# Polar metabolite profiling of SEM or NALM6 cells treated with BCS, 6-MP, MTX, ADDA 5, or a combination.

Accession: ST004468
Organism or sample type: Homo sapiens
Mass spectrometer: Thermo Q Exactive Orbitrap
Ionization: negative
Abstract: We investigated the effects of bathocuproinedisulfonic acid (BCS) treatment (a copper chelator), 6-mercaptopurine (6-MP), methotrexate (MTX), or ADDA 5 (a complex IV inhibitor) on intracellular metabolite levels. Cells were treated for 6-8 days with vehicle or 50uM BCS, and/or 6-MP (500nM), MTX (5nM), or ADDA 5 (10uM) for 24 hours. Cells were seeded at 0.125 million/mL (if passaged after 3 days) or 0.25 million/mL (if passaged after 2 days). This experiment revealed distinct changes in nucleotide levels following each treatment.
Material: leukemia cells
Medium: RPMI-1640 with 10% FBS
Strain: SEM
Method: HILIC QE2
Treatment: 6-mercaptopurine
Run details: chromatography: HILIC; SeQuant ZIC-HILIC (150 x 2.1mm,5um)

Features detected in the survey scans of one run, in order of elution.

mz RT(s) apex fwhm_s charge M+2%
260.968 355 1.7e6 4 - -
243.985 355 1.6e6 4 - -
436.045 355 1.3e6 4 - -
245.039 355 1.2e6 4 - -
305.978 355 1.2e6 3 - -
381.981 355 1.1e6 5 - -
310.977 355 7.4e5 7 - -
352.015 355 6.9e5 5 - -
244.007 355 6.7e5 7 - -
333.042 355 6.5e5 7 - -
398.956 357 2.1e6 7 - -
198.015 357 1.9e6 10 - -
177.980 357 1.8e6 7 - -
108.005 357 1.7e6 6 - -
200.014 357 1.1e6 7 - -
188.985 357 9.8e5 6 - -
148.995 357 9.8e5 9 - -
625.951 357 9.4e5 4 - -
122.026 357 7.3e5 10 - -
263.971 357 7.0e5 6 - -
294.993 357 6.6e5 6 - -
395.178 358 2.5e6 4 - -
306.967 358 2.4e6 7 - -
394.923 358 1.3e6 9 - -
255.233 358 8.4e5 7 - -
246.006 358 5.2e5 4 - -
164.990 358 2.9e6 9 - -
137.106 358 2.5e6 10 - -
80.965 358 1.9e6 19 - -
306.971 358 1.8e6 4 - -
259.966 358 1.6e6 4 - -
395.166 358 1.4e6 4 - -
258.969 358 8.1e5 4 - -
165.998 358 6.7e5 9 - -
307.124 358 6.7e5 4 - -
283.263 358 6.6e5 4 - -
241.974 358 3.7e5 4 - -
288.974 358 3.7e5 9 - -
306.956 358 3.4e5 7 - -
263.991 358 3.1e5 9 - -
309.993 358 2.6e5 9 - -
259.045 358 2.4e5 3 - -
262.997 358 2.0e5 4 - -
275.995 358 2.0e5 4 - -
364.991 359 2.6e6 9 1 -
335.016 359 2.3e6 12 - -
245.015 359 2.1e6 7 - -
367.006 359 1.8e6 7 1 -
594.978 359 1.7e6 11 - -
274.000 359 1.5e6 10 - -
380.985 359 1.4e6 7 - -
351.011 359 1.2e6 8 - -
379.978 359 1.0e6 11 - -
426.938 359 1.0e6 7 - -
395.945 359 1.0e6 6 - -
243.990 359 8.9e5 9 - -
395.015 359 6.4e5 9 - -
593.982 359 5.4e5 7 - -
416.947 359 5.1e5 4 - -
257.946 359 3.7e5 4 - -
337.013 359 3.6e5 4 - -
289.982 359 3.1e5 9 - -
364.061 359 3.0e5 4 - -
410.960 359 2.8e5 6 - -
299.034 359 2.4e5 4 - -
286.920 359 2.2e5 3 - -
278.992 360 2.0e5 4 - -
83.025 361 1.3e6 6 - -
336.019 361 4.1e5 8 - -
169.998 361 3.9e5 6 - -
96.009 361 3.4e5 4 - -
169.987 361 3.2e5 6 - -
74.025 361 2.0e5 9 - -
111.021 361 1.8e5 6 - -
245.981 363 1.7e6 3 - -
89.024 363 1.3e6 10 - -
178.993 363 3.8e5 9 - -
110.026 363 3.3e5 9 - -
372.958 363 1.6e5 6 - -
269.039 364 2.6e6 3 - -
367.006 364 1.8e6 3 - -
308.989 364 1.3e6 3 - -
277.008 364 4.9e5 4 - -
378.969 364 4.0e5 4 - -
307.124 364 2.8e5 3 - -
395.756 364 2.5e5 13 - -
406.991 364 2.4e5 10 - -
395.045 364 2.2e5 4 - -
272.002 364 2.4e6 4 - -
111.010 364 2.3e6 6 - -
99.009 364 2.0e6 6 - -
147.031 364 1.6e6 6 - -
85.029 364 1.5e6 6 - -
94.981 364 1.4e6 13 - -
190.037 364 7.8e5 4 - -
83.014 364 7.5e5 4 - -
136.042 364 7.2e5 4 - -
105.020 364 5.4e5 9 - -
87.009 364 5.4e5 7 - -
98.025 364 3.5e5 9 - -
166.016 364 1.8e5 4 - -
380.986 366 1.9e6 6 1 7
233.031 366 1.2e6 4 - -
112.990 366 1.0e6 4 - -
71.014 366 7.6e5 6 - -
226.997 366 5.9e5 4 - -
91.030 366 5.2e5 9 - -
383.047 366 5.1e5 4 - -
115.005 366 2.3e5 9 - -
594.979 368 9.5e5 12 - -
278.983 369 6.9e5 10 - -
262.988 369 4.6e5 11 - -
373.022 369 4.0e5 14 - -
425.004 369 1.8e5 16 - -
458.903 369 1.8e5 7 - -
272.002 370 2.5e5 6 - -
394.987 371 2.4e6 8 - -
584.977 371 2.9e5 10 - -
261.214 371 2.2e5 6 - -
348.997 371 1.7e5 6 - -
303.975 373 2.8e6 7 - -
275.979 373 2.6e6 7 - -
242.982 373 1.1e6 6 - -
245.982 373 9.4e5 7 - -
257.970 373 8.1e5 9 - -
258.091 373 4.6e5 6 - -
256.974 373 2.3e5 8 - -
246.006 373 2.1e5 9 - -
233.977 373 1.7e5 3 - -
586.993 376 2.4e6 13 1 -
335.017 376 1.9e6 7 1 -
409.043 376 1.9e6 8 1 -
347.026 376 1.9e6 4 1 -
390.037 376 1.5e6 13 - -
395.954 376 1.4e6 6 - -
367.007 376 1.3e6 11 - -
555.021 376 1.2e6 8 - -
351.012 376 1.1e6 11 - -
426.937 376 1.0e6 12 - -
436.045 376 9.7e5 12 1 -
625.951 376 8.3e5 7 1 -
395.174 376 7.9e5 6 - -
277.943 376 6.7e5 12 1 -
394.752 376 4.6e5 6 - -
416.947 376 4.3e5 8 - -
408.047 376 4.3e5 9 - -
395.939 376 4.2e5 6 - -
395.945 376 4.1e5 6 - -
641.945 376 3.8e5 7 1 -
364.051 376 3.5e5 4 - -
396.950 376 3.3e5 6 - -
410.960 376 2.9e5 7 - -
394.766 376 2.6e5 6 - -
426.955 376 2.0e5 12 - -
261.210 376 1.7e5 6 - -
269.039 376 2.7e6 3 1 9
261.981 376 1.4e6 10 - -
245.972 376 1.4e6 6 1 7
232.974 376 1.3e6 7 - -
277.990 376 8.2e5 12 - -
274.000 376 7.0e5 9 - -
228.979 376 6.3e5 7 - -
255.233 376 5.6e5 8 1 -
246.024 376 5.5e5 12 - -
306.967 376 5.0e5 6 - -
283.264 376 4.7e5 10 - -
245.039 376 4.6e5 9 1 -
305.970 376 3.8e5 9 - -
261.010 376 2.5e5 6 - -
291.008 376 2.2e5 4 - -
408.059 376 2.1e5 4 - -
241.021 376 2.1e5 4 - -
157.124 376 2.0e5 7 - -
293.176 376 1.7e5 4 - -
230.995 376 1.7e5 10 - -
245.971 379 9.4e5 9 - -
232.974 379 6.4e5 4 - -
231.990 379 4.7e5 10 - -
231.983 379 4.5e5 7 - -
227.005 379 3.7e5 6 - -
306.970 379 2.9e5 9 - -
272.002 380 2.3e6 10 - -
122.992 380 1.8e6 12 - -
175.026 380 8.5e5 7 - -
208.986 380 8.1e5 12 - -
80.965 380 7.8e5 12 - -
167.006 380 7.2e5 13 - -
135.031 380 6.6e5 13 - -
196.980 380 4.9e5 10 - -
193.008 380 3.7e5 12 - -
154.059 380 3.3e5 10 - -
107.992 380 2.6e5 12 - -
148.045 380 1.7e5 9 - -
121.031 382 3.8e5 10 - -
74.025 382 3.1e5 7 - -
210.983 382 2.3e5 10 - -
226.997 383 1.2e6 4 1 -
383.047 383 9.3e5 4 - -
174.013 383 3.7e5 13 - -
365.036 383 3.6e5 6 - -
390.038 384 2.5e6 4 - -
537.009 384 2.2e6 4 1 -
380.986 384 1.8e6 4 1 10
367.007 384 1.6e6 4 - -
426.938 384 1.5e6 4 1 -
436.046 384 1.4e6 4 1 -
379.978 384 1.4e6 4 - -
347.026 384 1.3e6 6 - -
246.023 384 1.3e6 3 - -
594.979 384 9.4e5 4 - -
408.046 384 9.0e5 4 - -
625.951 384 8.5e5 4 - -
373.022 384 8.5e5 4 - -
398.955 384 7.9e5 4 1 -
261.981 384 7.6e5 4 - -
382.966 384 6.3e5 4 - -
316.040 384 5.8e5 4 1 -
378.970 384 5.7e5 4 - -
277.995 384 5.0e5 6 - -
321.985 384 4.5e5 7 - -
427.055 384 3.8e5 4 - -
396.934 384 2.9e5 9 - -
352.016 384 2.5e5 4 - -
229.977 384 2.5e5 10 - -
271.035 384 2.4e5 4 - -
407.028 384 2.2e5 4 - -
337.042 384 2.0e5 4 - -
422.004 384 2.0e5 7 - -
289.037 384 1.8e5 7 - -
758.969 385 2.7e6 6 - -
124.000 385 1.3e6 6 - -
792.938 385 1.3e6 6 - -
71.014 385 1.0e6 10 - -
127.005 385 3.7e5 12 - -
124.989 385 2.6e5 6 - -
85.029 386 2.5e6 12 - -
190.037 386 2.5e6 12 1 -
87.009 386 2.1e6 12 - -
145.015 386 2.0e6 12 - -
101.025 386 1.2e6 12 - -
89.024 386 1.2e6 12 - -
105.020 386 6.4e5 12 - -
83.025 386 5.2e5 13 - -
177.041 386 4.7e5 12 - -
115.005 386 4.6e5 10 - -
98.025 386 4.1e5 12 - -
110.026 386 3.9e5 12 - -
75.009 386 3.6e5 12 - -
172.027 386 3.2e5 10 - -
122.026 386 3.0e5 13 - -
273.005 386 2.9e5 9 - -
117.021 386 2.6e5 10 - -
88.004 386 2.3e5 12 - -
152.036 386 2.3e5 12 - -
88.988 386 2.3e5 12 - -
86.025 386 2.0e5 12 - -
96.009 386 1.9e5 12 - -
178.993 386 1.9e5 13 - -
101.061 386 1.7e5 7 - -
200.998 386 1.7e5 10 - -
335.017 387 2.8e6 3 1 14
394.993 387 2.6e6 3 - -
537.009 387 2.2e6 3 1 -
351.012 387 1.8e6 3 - -
277.009 387 1.5e6 3 - -
379.979 387 1.4e6 3 - -
426.938 387 1.3e6 3 - -
625.951 387 9.0e5 3 - -
594.979 387 8.4e5 3 - -
408.047 387 7.8e5 3 - -
365.994 387 7.7e5 3 - -
398.956 387 7.5e5 3 - -
316.040 387 7.2e5 3 - -
382.966 387 7.0e5 3 - -
394.754 387 6.8e5 3 - -
378.970 387 5.6e5 3 - -
307.000 387 4.9e5 7 - -
366.987 387 4.6e5 3 - -
416.947 387 4.4e5 3 - -
394.915 387 4.0e5 6 - -
427.055 387 3.3e5 3 - -
553.003 387 3.3e5 6 - -
368.010 387 2.9e5 3 - -
321.001 387 2.6e5 6 - -
390.050 387 2.5e5 3 - -
407.029 387 2.4e5 5 - -
286.920 387 2.4e5 7 - -
605.003 387 2.4e5 3 - -
641.945 387 2.4e5 3 - -
401.058 387 2.0e5 3 - -
323.062 387 1.9e5 7 - -
372.958 387 1.8e5 4 - -
396.175 387 1.8e5 5 - -
295.885 387 1.7e5 4 - -
319.002 387 1.7e5 7 - -
369.002 387 1.6e5 4 - -
106.042 388 2.2e6 12 - -
228.994 388 3.9e5 9 - -
91.030 388 2.9e5 16 - -
337.042 388 2.5e5 3 - -
259.977 393 2.5e6 13 - -
586.993 393 2.0e6 3 - -
394.992 393 1.5e6 7 - -
380.986 393 9.4e5 5 - -
394.987 393 9.2e5 4 - -
625.951 393 5.5e5 3 - -
394.753 393 4.0e5 4 - -
416.947 393 4.0e5 3 - -
538.013 393 2.9e5 3 - -
553.003 393 2.4e5 4 - -
368.010 393 2.3e5 3 - -
641.945 393 1.9e5 4 - -
408.059 393 1.7e5 6 - -
584.977 393 1.6e5 6 - -
233.031 394 1.9e6 3 - -
272.002 394 1.6e6 3 - -
350.976 394 8.6e5 4 - -
229.987 395 2.8e6 9 - -
246.024 395 2.7e6 3 1 6
555.021 395 2.4e6 5 1 6
390.037 395 1.9e6 3 - -
351.012 395 1.8e6 5 1 9
367.007 395 1.6e6 5 - -
165.041 395 1.2e6 9 - -
379.978 395 1.2e6 3 - -
537.009 395 1.1e6 5 - -
426.937 395 8.9e5 3 1 -
261.010 395 8.9e5 3 - -
436.046 395 8.7e5 5 - -
126.987 395 8.6e5 7 - -
316.040 395 7.3e5 3 1 -
199.983 395 7.2e5 16 - -
408.047 395 7.2e5 4 - -
395.175 395 6.7e5 4 - -
151.982 395 6.7e5 6 - -
812.922 395 6.6e5 6 1 -
382.966 395 6.4e5 3 - -
121.001 395 6.4e5 7 - -
594.979 395 5.9e5 4 - -
394.763 395 5.8e5 4 - -
373.022 395 5.8e5 4 - -
199.023 395 5.1e5 4 - -
139.999 395 4.9e5 6 - -
132.058 395 4.8e5 15 - -
175.026 395 4.8e5 10 - -
213.992 395 4.6e5 6 - -
124.989 395 4.1e5 6 - -
289.037 395 4.1e5 4 - -
135.987 395 3.9e5 6 - -
182.996 395 3.8e5 13 - -
364.062 395 3.8e5 3 - -
84.332 395 3.7e5 6 - -
123.010 395 3.6e5 13 - -
164.990 395 3.6e5 12 - -
171.069 395 3.5e5 6 - -
145.053 395 3.5e5 10 - -
378.970 395 3.5e5 3 - -
154.982 395 3.5e5 7 - -
183.988 395 3.4e5 9 - -
366.987 395 3.3e5 3 - -
130.042 395 3.3e5 10 - -
233.982 395 3.1e5 3 - -
200.018 395 3.1e5 9 - -
192.031 395 3.0e5 6 - -
185.970 395 2.9e5 7 - -
243.990 395 2.8e5 3 - -
233.016 395 2.7e5 3 - -
123.016 395 2.7e5 7 - -
321.985 395 2.7e5 6 - -
458.903 395 2.7e5 6 - -
205.987 395 2.6e5 9 - -
154.986 395 2.6e5 6 - -
139.991 395 2.6e5 12 - -
295.885 395 2.6e5 4 - -
395.994 395 2.6e5 6 - -
124.995 395 2.6e5 7 - -
390.049 395 2.5e5 4 - -
118.042 395 2.5e5 10 - -
286.919 395 2.4e5 4 - -
588.991 395 2.4e5 4 - -
297.883 395 2.3e5 6 - -
199.011 395 2.3e5 12 - -
148.053 395 2.2e5 22 - -
345.028 395 2.2e5 6 - -
133.053 395 2.1e5 7 - -
134.037 395 2.1e5 21 - -
277.996 395 2.1e5 6 - -
121.053 395 2.1e5 15 - -
323.061 395 2.0e5 3 - -
168.013 395 2.0e5 16 - -
133.042 395 2.0e5 6 - -
232.008 395 1.9e5 4 - -
161.037 395 1.9e5 16 - -
107.992 395 1.9e5 10 - -
219.016 395 1.8e5 9 - -
291.008 395 1.7e5 12 - -
301.011 395 1.7e5 4 - -
121.042 395 1.7e5 28 - -
163.064 395 1.6e5 18 - -
372.026 395 1.6e5 6 - -
